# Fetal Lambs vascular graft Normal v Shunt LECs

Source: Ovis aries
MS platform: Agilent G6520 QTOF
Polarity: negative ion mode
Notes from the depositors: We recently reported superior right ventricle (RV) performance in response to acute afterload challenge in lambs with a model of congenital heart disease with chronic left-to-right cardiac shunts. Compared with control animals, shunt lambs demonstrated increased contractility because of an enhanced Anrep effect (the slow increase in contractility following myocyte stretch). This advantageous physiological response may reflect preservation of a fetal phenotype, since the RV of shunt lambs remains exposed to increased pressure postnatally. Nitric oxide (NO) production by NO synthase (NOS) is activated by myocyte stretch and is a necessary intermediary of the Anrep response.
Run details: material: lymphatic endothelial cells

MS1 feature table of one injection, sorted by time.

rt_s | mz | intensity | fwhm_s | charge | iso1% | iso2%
336 | 912.347 | 2.5e3 | 8 | - | - | -
336 | 464.724 | 2.3e3 | 19 | - | - | -
336 | 883.359 | 2.0e3 | 9 | - | - | -
336 | 766.452 | 2.0e3 | 5 | - | - | -
336 | 795.434 | 2.0e3 | 11 | - | - | -
336 | 410.759 | 2.0e3 | 13 | - | - | -
336 | 823.406 | 1.9e3 | 10 | - | - | -
336 | 274.792 | 1.9e3 | 17 | - | - | -
336 | 378.894 | 1.8e3 | 10 | - | - | -
336 | 648.540 | 1.7e3 | 7 | - | - | -
336 | 1058.244 | 1.5e3 | 5 | - | - | -
336 | 642.603 | 1.5e3 | 5 | - | - | -
336 | 974.292 | 1.5e3 | 9 | - | - | -
337 | 192.993 | 3.2e3 | 21 | - | - | -
337 | 150.017 | 1.4e3 | 16 | - | - | -
339 | 59.025 | 5.5e3 | 14 | - | - | -
339 | 340.912 | 4.1e3 | 8 | - | - | -
339 | 630.655 | 2.9e3 | 11 | - | - | -
339 | 422.900 | 2.3e3 | 7 | - | - | -
339 | 670.597 | 2.2e3 | 23 | - | - | -
339 | 89.034 | 2.1e3 | 33 | - | - | -
339 | 302.859 | 2.0e3 | 11 | - | - | -
339 | 300.861 | 1.9e3 | 7 | - | - | -
339 | 478.855 | 1.8e3 | 11 | - | - | -
339 | 616.633 | 1.8e3 | 10 | - | - | -
339 | 556.690 | 1.4e3 | 7 | - | - | -
339 | 116.078 | 1.4e3 | 15 | - | - | -
340 | 249.010 | 4.6e3 | 24 | - | - | -
340 | 490.718 | 4.2e3 | 18 | - | - | -
340 | 372.825 | 3.9e3 | 18 | - | - | -
340 | 584.575 | 3.5e3 | 21 | - | - | -
340 | 348.787 | 2.6e3 | 28 | - | - | -
340 | 456.809 | 2.6e3 | 14 | - | - | -
340 | 865.892 | 2.3e3 | 7 | - | - | -
340 | 322.839 | 2.2e3 | 10 | - | - | -
340 | 276.821 | 2.1e3 | 13 | - | - | -
340 | 574.700 | 1.9e3 | 6 | - | - | -
340 | 537.686 | 1.8e3 | 33 | - | - | -
340 | 400.856 | 1.8e3 | 10 | - | - | -
340 | 282.240 | 1.7e3 | 7 | - | - | -
340 | 325.936 | 1.5e3 | 10 | - | - | -
341 | 217.017 | 5.0e3 | 10 | - | - | -
341 | 468.676 | 4.4e3 | 26 | - | - | -
341 | 245.943 | 2.1e3 | 27 | - | - | -
341 | 417.791 | 2.1e3 | 33 | - | - | -
341 | 383.885 | 1.9e3 | 23 | - | - | -
341 | 376.862 | 1.8e3 | 5 | - | - | -
341 | 421.789 | 1.7e3 | 27 | - | - | -
341 | 594.599 | 1.6e3 | 10 | - | - | -
341 | 880.913 | 1.5e3 | 33 | - | - | -
341 | 907.927 | 1.5e3 | 10 | - | - | -
341 | 769.474 | 1.4e3 | 18 | - | - | -
342 | 361.842 | 3.8e3 | 33 | - | - | -
342 | 818.370 | 2.3e3 | 22 | - | - | -
342 | 250.826 | 2.3e3 | 33 | - | - | -
342 | 642.520 | 1.7e3 | 8 | - | - | -
342 | 267.063 | 1.7e3 | 33 | - | - | -
342 | 666.566 | 1.7e3 | 7 | - | - | -
342 | 605.935 | 1.4e3 | 33 | - | - | -
342 | 502.737 | 1.4e3 | 8 | - | - | -
342 | 879.315 | 1.4e3 | 8 | - | - | -
343 | 243.949 | 3.2e3 | 27 | - | - | -
343 | 582.579 | 2.9e3 | 22 | - | - | -
343 | 586.572 | 2.8e3 | 19 | - | - | -
343 | 548.657 | 2.3e3 | 11 | - | - | -
343 | 464.683 | 2.2e3 | 24 | - | - | -
343 | 967.180 | 2.2e3 | 5 | - | - | -
343 | 301.895 | 2.1e3 | 31 | - | - | -
343 | 820.363 | 2.0e3 | 27 | - | - | -
343 | 385.881 | 1.7e3 | 18 | - | - | -
343 | 612.626 | 1.7e3 | 7 | - | - | -
343 | 711.528 | 1.6e3 | 27 | - | - | -
344 | 207.006 | 5.7e3 | 42 | - | - | -
344 | 682.420 | 2.5e3 | 8 | - | - | -
344 | 363.839 | 2.1e3 | 33 | - | - | -
344 | 477.741 | 2.1e3 | 9 | - | - | -
344 | 320.842 | 1.8e3 | 33 | - | - | -
344 | 1114.064 | 1.7e3 | 7 | - | - | -
344 | 1039.891 | 1.7e3 | 33 | - | - | -
344 | 1063.208 | 1.4e3 | 19 | - | - | -
345 | 352.779 | 2.8e3 | 24 | - | - | -
345 | 419.791 | 2.6e3 | 33 | - | - | -
345 | 434.812 | 2.1e3 | 14 | - | - | -
345 | 420.906 | 1.9e3 | 8 | - | - | -
345 | 588.550 | 1.6e3 | 20 | - | - | -
345 | 318.911 | 1.6e3 | 9 | - | - | -
345 | 248.829 | 1.6e3 | 33 | - | - | -
345 | 250.014 | 1.6e3 | 28 | - | - | -
346 | 359.844 | 3.5e3 | 33 | - | - | -
346 | 528.622 | 1.9e3 | 19 | - | - | -
346 | 779.930 | 1.4e3 | 16 | - | - | -
346 | 276.050 | 1.4e3 | 16 | - | - | -
347 | 148.984 | 5.2e3 | 33 | - | - | -
347 | 675.439 | 1.7e3 | 7 | - | - | -
347 | 410.729 | 1.5e3 | 11 | - | - | -
348 | 146.073 | 1.8e3 | 16 | - | - | -
348 | 378.864 | 1.7e3 | 32 | - | - | -
348 | 706.921 | 1.6e3 | 27 | - | - | -
349 | 322.836 | 2.6e3 | 25 | - | - | -
349 | 1085.089 | 2.5e3 | 15 | - | - | -
